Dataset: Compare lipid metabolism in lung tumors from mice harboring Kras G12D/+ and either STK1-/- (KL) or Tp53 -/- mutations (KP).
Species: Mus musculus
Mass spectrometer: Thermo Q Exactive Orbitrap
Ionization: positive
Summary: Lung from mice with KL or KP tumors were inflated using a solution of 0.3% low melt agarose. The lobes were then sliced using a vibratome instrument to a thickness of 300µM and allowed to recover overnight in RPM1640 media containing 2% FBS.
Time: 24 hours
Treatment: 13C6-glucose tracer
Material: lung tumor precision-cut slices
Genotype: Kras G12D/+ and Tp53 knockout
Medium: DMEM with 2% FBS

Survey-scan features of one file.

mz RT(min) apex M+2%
677.558 11.19 2.8e6 16
596.581 11.19 2.6e6 28
1456.057 11.19 2.2e6 48
708.551 11.19 2.1e6 -
1459.066 11.19 2.0e6 67
1498.055 11.19 1.8e6 49
1408.037 11.19 1.4e6 40
602.602 11.19 1.2e6 -
727.506 11.19 1.0e6 -
1469.099 11.19 9.9e5 76
608.622 11.19 8.7e5 -
603.605 11.19 7.6e5 -
1414.056 11.19 7.2e5 -
762.575 11.19 6.1e5 -
737.493 11.19 4.8e5 -
897.620 11.20 1.9e6 20
1411.046 11.20 1.3e6 -
607.618 11.20 6.9e5 -
599.592 11.20 4.7e5 -
777.572 11.21 2.3e6 -
810.526 11.21 2.0e6 -
662.474 11.21 1.2e6 -
764.581 11.21 9.8e5 -
1660.085 11.21 8.0e5 49
920.592 11.21 7.6e5 -
770.557 11.21 7.5e5 -
615.533 11.21 7.1e5 -
746.532 11.21 6.0e5 -
812.572 11.21 5.1e5 -
914.573 11.22 5.5e6 19
833.562 11.22 2.3e6 -
933.544 11.22 1.1e6 -
774.563 11.22 1.1e6 -
1636.088 11.22 1.0e6 72
847.567 11.22 8.8e5 -
1643.110 11.22 5.2e5 -
622.479 11.22 5.2e5 -
665.484 11.22 5.0e5 -
663.573 11.22 4.8e5 -
937.619 11.22 1.2e6 58
771.561 11.22 7.8e5 -
787.529 11.22 5.8e5 -
830.552 11.23 5.0e6 -
855.560 11.23 1.0e6 -
763.557 11.23 7.3e5 -
587.539 11.23 6.6e5 -
903.616 11.23 5.6e5 -
779.579 11.23 5.2e5 -
942.636 11.23 5.1e5 -
741.563 11.24 1.7e6 -
775.568 11.24 7.7e5 -
870.614 11.24 7.4e5 -
1639.098 11.24 7.4e5 -
736.547 11.24 6.7e5 -
819.596 11.24 5.5e5 -
815.582 11.24 5.3e5 -
747.584 11.24 4.8e5 -
1774.119 11.25 4.3e6 79
896.593 11.25 3.7e6 40
882.569 11.25 3.2e6 15
1750.119 11.25 2.3e6 -
734.567 11.25 2.1e6 -
641.580 11.25 2.0e6 -
640.577 11.25 2.0e6 -
743.570 11.25 1.9e6 74
637.566 11.25 1.9e6 -
642.584 11.25 1.9e6 -
916.629 11.25 1.7e6 -
638.570 11.25 1.7e6 -
889.617 11.25 1.6e6 -
852.552 11.25 1.5e6 62
919.638 11.25 1.3e6 70
635.560 11.25 1.3e6 -
644.590 11.25 1.3e6 67
737.551 11.25 9.4e5 -
764.505 11.25 6.9e5 -
878.613 11.25 5.1e5 -
1770.156 11.25 4.8e5 -
876.606 11.25 4.7e5 -
913.619 11.26 4.5e6 35
639.573 11.26 2.0e6 -
742.567 11.26 1.6e6 -
739.556 11.26 1.4e6 -
740.560 11.26 1.4e6 -
614.570 11.26 1.1e6 -
900.606 11.26 1.1e6 -
901.610 11.26 1.0e6 -
1783.149 11.26 7.9e5 86
531.547 11.26 6.6e5 -
659.528 11.26 4.9e5 -
893.583 11.27 5.3e6 27
609.553 11.27 1.5e6 -
513.536 11.27 1.4e6 -
1791.145 11.27 1.2e6 64
872.593 11.27 1.2e6 42
738.554 11.27 1.0e6 -
902.613 11.27 9.5e5 -
856.567 11.27 9.1e5 -
923.653 11.27 6.4e5 -
611.560 11.27 4.6e5 -
